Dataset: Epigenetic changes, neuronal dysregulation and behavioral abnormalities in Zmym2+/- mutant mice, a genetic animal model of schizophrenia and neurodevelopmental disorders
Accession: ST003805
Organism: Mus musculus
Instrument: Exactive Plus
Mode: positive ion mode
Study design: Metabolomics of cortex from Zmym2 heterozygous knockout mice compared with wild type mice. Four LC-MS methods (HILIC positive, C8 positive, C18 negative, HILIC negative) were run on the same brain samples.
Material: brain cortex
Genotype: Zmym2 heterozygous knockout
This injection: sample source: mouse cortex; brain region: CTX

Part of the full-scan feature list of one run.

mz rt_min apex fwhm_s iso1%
834.602 9.90 7.6e4 9 -
486.379 9.90 7.3e4 3 -
598.504 9.90 7.3e4 11 -
986.649 9.90 7.2e4 4 63
706.683 9.90 2.0e5 3 49
962.688 9.90 1.3e5 5 -
598.468 9.90 7.8e4 5 -
640.515 9.90 7.7e4 13 -
918.661 9.91 4.0e5 4 -
912.644 9.91 2.2e5 4 -
598.541 9.91 1.7e5 9 44
747.611 9.91 9.2e4 4 -
935.653 9.91 4.4e5 5 69
770.606 9.91 1.1e5 5 65
540.427 9.91 8.7e4 41 -
526.412 9.91 7.5e4 51 -
816.703 9.93 4.2e5 3 26
672.618 9.93 3.4e5 4 14
774.637 9.93 3.4e5 4 57
686.584 9.93 2.0e5 4 46
746.607 9.93 1.5e5 3 -
612.557 9.93 1.1e5 18 43
847.684 9.93 1.0e5 4 -
855.713 9.93 2.2e5 4 26
653.548 9.93 1.3e5 6 -
482.493 9.93 8.7e4 6 -
754.573 9.94 1.9e5 4 45
498.452 9.94 7.9e4 47 -
777.560 9.94 7.6e4 4 -
680.619 9.94 1.6e5 5 55
798.637 9.94 1.3e5 4 51
671.559 9.95 4.9e5 4 38
824.617 9.95 1.1e5 3 70
666.604 9.95 4.0e5 4 54
888.645 9.95 8.0e4 3 -
465.467 9.95 7.9e4 6 -
658.589 9.95 1.1e5 6 -
822.680 9.96 5.3e5 3 46
661.539 9.96 4.6e5 5 41
800.698 9.96 1.9e5 4 -
782.569 9.97 2.3e5 5 -
806.571 9.97 1.4e5 4 -
677.513 9.97 1.0e5 5 56
646.611 9.97 9.2e4 3 -
732.555 9.97 8.8e4 6 -
603.497 9.97 8.2e4 8 -
624.628 9.97 1.2e5 3 -
830.605 9.98 2.8e5 3 51
852.589 9.98 1.1e5 3 56
868.681 9.98 5.5e5 5 54
936.617 9.98 3.6e5 3 -
827.701 9.98 1.3e5 4 -
930.602 9.98 1.1e5 3 -
1021.595 9.99 8.5e4 3 -
914.633 9.99 1.4e5 3 54
790.677 10.00 3.5e5 4 47
937.622 10.00 2.2e5 3 34
690.637 10.01 1.1e5 4 56
796.555 10.01 7.2e4 4 -
802.571 10.01 4.5e5 5 45
800.654 10.01 4.3e5 5 39
668.655 10.01 3.3e5 4 48
770.650 10.01 1.1e5 7 -
650.645 10.02 3.8e5 4 49
761.623 10.02 3.5e5 4 -
892.685 10.02 2.6e5 2 67
919.658 10.02 1.7e5 4 -
633.638 10.02 9.0e4 3 -
807.574 10.02 7.8e4 5 -
413.363 10.02 7.4e4 72 -
808.587 10.02 7.2e4 7 -
843.741 10.02 4.5e5 3 53
902.668 10.03 1.4e5 3 58
414.358 10.03 1.2e5 293 -
896.652 10.03 8.3e4 3 63
632.634 10.03 1.7e5 4 -
621.630 10.03 1.3e5 4 -
920.663 10.03 9.1e4 5 -
870.750 10.03 8.5e4 2 -
762.629 10.03 7.2e4 4 -
587.546 10.04 1.1e5 24 -
671.603 10.04 9.9e4 4 -
856.679 10.04 4.3e5 4 58
637.633 10.05 2.3e5 3 -
670.599 10.05 2.1e5 4 -
586.541 10.05 2.0e5 20 -
839.717 10.05 1.9e5 4 30
618.618 10.05 1.4e5 3 44
848.272 10.05 1.4e5 3 -
849.273 10.05 1.4e5 3 68
862.703 10.05 1.4e5 3 -
938.286 10.05 1.1e5 3 -
887.549 10.05 9.3e4 6 -
666.640 10.06 1.4e5 4 54
721.508 10.06 7.4e4 15 -
658.611 10.06 4.5e5 3 49
512.468 10.06 7.2e4 35 -
860.695 10.07 7.2e5 4 57
636.630 10.07 5.1e5 3 -
821.646 10.07 2.2e5 5 -
688.622 10.07 1.9e5 3 38
939.285 10.07 1.0e5 3 92
685.413 10.07 3.7e5 3 43
669.441 10.07 2.2e5 2 37
716.653 10.07 7.4e4 5 -
840.646 10.07 1.8e5 4 65
603.533 10.07 1.4e5 3 -
825.701 10.08 1.4e5 4 31
822.649 10.08 1.4e5 5 -
591.497 10.08 1.3e5 10 -
654.567 10.08 7.2e4 3 -
583.567 10.09 1.8e5 3 40
826.669 10.09 1.0e5 4 44
614.609 10.09 9.2e4 4 46
605.549 10.10 3.0e5 3 39
880.664 10.10 1.3e5 3 49
656.619 10.10 5.8e5 5 -
643.607 10.10 5.6e5 6 21
806.604 10.10 3.4e5 5 46
824.698 10.10 2.2e5 4 -
828.586 10.10 1.6e5 4 46
684.628 10.11 7.6e4 4 -
657.622 10.11 2.4e5 5 -
837.644 10.11 1.3e5 3 67
662.645 10.11 1.0e5 4 -
663.533 10.12 3.4e5 5 46
746.605 10.12 8.3e4 4 -
880.679 10.14 1.5e5 3 60
860.643 10.15 7.7e4 6 66
687.554 10.15 8.8e4 10 -
852.665 10.15 2.1e5 3 37
367.321 10.15 1.5e5 5 25
841.717 10.16 1.5e5 4 -
682.599 10.16 1.4e5 6 -
894.667 10.16 1.2e5 3 53
497.512 10.16 1.0e5 5 -
922.660 10.16 9.3e4 5 47
793.558 10.17 7.3e4 17 -
638.609 10.17 1.9e5 3 -
510.525 10.17 8.0e4 5 -
496.509 10.18 2.6e5 5 -
479.483 10.18 2.0e5 5 -
268.300 10.18 1.1e5 3 -
339.290 10.19 3.4e5 3 26
802.633 10.19 3.0e5 5 57
624.593 10.19 2.8e5 4 50
685.437 10.19 1.7e5 62 -
645.523 10.19 1.4e5 4 47
639.612 10.19 7.5e4 4 -
679.564 10.19 4.7e5 3 43
674.609 10.19 2.7e5 3 37
501.464 10.19 2.1e5 5 -
868.605 10.19 2.1e5 5 56
863.660 10.19 1.2e5 9 -
695.537 10.19 1.1e5 3 72
389.305 10.19 8.2e4 4 -
772.237 10.19 7.9e4 4 66
553.460 10.19 2.9e5 99 41
951.639 10.19 2.8e5 4 55
786.681 10.19 1.3e5 6 57
890.586 10.19 1.1e5 4 64
791.638 10.19 9.0e4 6 63
640.624 10.19 9.0e4 4 39
626.608 10.19 7.3e4 5 -
631.564 10.20 3.4e5 5 49
609.582 10.20 1.7e5 4 45
934.649 10.20 1.4e5 4 63
760.679 10.20 7.2e4 3 -
810.639 10.20 1.5e5 5 50
826.713 10.22 3.3e5 4 57
772.622 10.22 1.7e5 6 65
681.579 10.22 1.1e5 4 -
866.705 10.22 1.1e5 4 50
852.686 10.22 1.3e5 3 51
864.661 10.22 8.0e4 6 -
668.620 10.23 4.8e5 5 43
892.678 10.23 3.4e5 4 58
682.635 10.23 1.2e5 5 57
1073.309 10.23 1.1e5 3 87
977.654 10.23 7.7e4 5 -
584.562 10.23 2.3e5 4 44
1072.309 10.23 8.8e4 3 -
673.575 10.24 6.5e5 5 50
872.639 10.24 2.9e5 5 -
589.516 10.24 1.5e5 4 36
689.548 10.24 1.2e5 5 58
828.648 10.24 1.2e5 4 64
598.578 10.24 9.4e4 5 39
822.682 10.24 7.5e4 5 -
686.441 10.24 8.0e4 30 -
873.643 10.26 1.4e5 6 40
655.564 10.26 3.2e5 5 28
632.634 10.26 2.7e5 4 52
832.680 10.26 1.7e5 4 46
688.600 10.26 1.6e5 3 56
657.582 10.28 1.6e5 6 53
522.525 10.28 3.3e5 5 39
527.481 10.28 1.8e5 6 32
698.644 10.28 8.0e4 2 -
856.724 10.28 3.9e5 6 56
